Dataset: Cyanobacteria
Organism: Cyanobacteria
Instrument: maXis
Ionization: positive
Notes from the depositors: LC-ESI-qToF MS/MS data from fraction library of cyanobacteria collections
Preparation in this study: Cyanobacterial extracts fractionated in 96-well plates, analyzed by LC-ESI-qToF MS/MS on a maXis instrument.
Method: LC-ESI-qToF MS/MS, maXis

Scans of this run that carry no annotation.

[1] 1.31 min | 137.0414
90.9830   7 | 97.9645   7 | 97.9924   100 | 99.0054   6 | 105.9760   6 | 106.9638   6 | 106.9979   84 | 116.0030   71 | 116.9686   6 | 117.0047   10 | 118.9990   6 | 119.9170   6 | 121.9715   8 | 125.0064   6

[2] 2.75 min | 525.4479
50.0117   63 | 274.8980   59 | 290.9521   61 | 315.1591   63 | 318.8515   55 | 334.8665   100 | 351.9935   66 | 367.9276   71 | 397.7239   55 | 420.3518   66 | 428.8575   73 | 437.0988   66 | 438.0480   67 | 447.1508   57

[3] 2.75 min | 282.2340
105.0681   51 | 134.9731   64 | 153.1602   47 | 162.9697   77 | 175.9747   47 | 180.9797   50 | 183.9034   47 | 195.1026   47 | 208.1145   48 | 210.0873   70 | 220.1060   100 | 236.1054   58 | 237.1498   75 | 254.1577   58

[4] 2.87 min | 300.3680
111.1138   55 | 113.8918   59 | 122.0072   63 | 128.9536   60 | 193.9838   58 | 194.0919   79 | 220.0958   52 | 220.9344   82 | 225.0109   62 | 240.9859   90 | 253.2128   81 | 257.2531   53 | 259.0246   54 | 263.7287   100

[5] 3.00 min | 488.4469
127.8959   58 | 184.9712   40 | 223.1223   43 | 256.1238   51 | 288.9155   44 | 307.2376   54 | 377.0351   46 | 382.4571   47 | 387.8669   41 | 413.2639   100 | 414.2778   61 | 428.3633   46 | 451.0989   43 | 470.2869   79

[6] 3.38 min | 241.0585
136.9736   8 | 138.9067   8 | 142.9278   8 | 145.1013   8 | 162.9703   100 | 163.1056   8 | 164.9669   17 | 180.9806   31 | 183.0999   14 | 203.1020   44 | 205.1219   7 | 210.0886   8 | 221.1121   12 | 239.1721   9

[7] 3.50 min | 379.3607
100.0756   78 | 107.0893   74 | 179.1040   79 | 181.1501   96 | 259.1330   82 | 272.8823   85 | 286.9465   73 | 298.9156   68 | 311.9029   82 | 320.8734   79 | 331.3899   73 | 338.0424   70 | 377.1678   82 | 377.2241   100

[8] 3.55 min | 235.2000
139.9552   51 | 143.9698   49 | 162.9745   76 | 164.9815   48 | 172.0865   47 | 176.9902   58 | 179.1068   46 | 179.9602   69 | 197.0214   100 | 204.9400   47 | 210.9512   46 | 217.1899   51 | 218.9758   44 | 233.1122   90

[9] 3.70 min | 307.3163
101.0038   35 | 136.9788   29 | 140.9225   32 | 152.9416   28 | 196.0942   29 | 198.1222   32 | 205.9731   29 | 217.1933   28 | 226.9506   28 | 248.9682   45 | 261.0501   30 | 267.0440   35 | 273.1342   28 | 305.1696   100

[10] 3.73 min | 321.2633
125.0935   34 | 139.1019   35 | 148.9192   34 | 162.9709   100 | 163.9769   41 | 164.9671   38 | 198.9976   35 | 240.9838   78 | 242.0099   46 | 245.0825   35 | 277.1670   39 | 304.1038   37 | 319.1786   53 | 319.2212   43

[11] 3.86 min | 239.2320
141.9521   7 | 151.1476   7 | 162.9718   100 | 163.9737   7 | 180.9872   17 | 181.9605   7 | 196.9451   8 | 197.0177   8 | 200.9651   7 | 207.1229   7 | 214.1126   7 | 215.0339   7 | 218.9727   11 | 237.1441   10

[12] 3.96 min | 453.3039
65.9181   68 | 153.0967   90 | 177.0939   86 | 239.8416   70 | 262.1414   100 | 278.9380   72 | 294.9079   69 | 342.9021   97 | 353.6996   76 | 360.3521   83 | 374.8828   69 | 389.9916   86 | 390.8725   72 | 407.2563   87
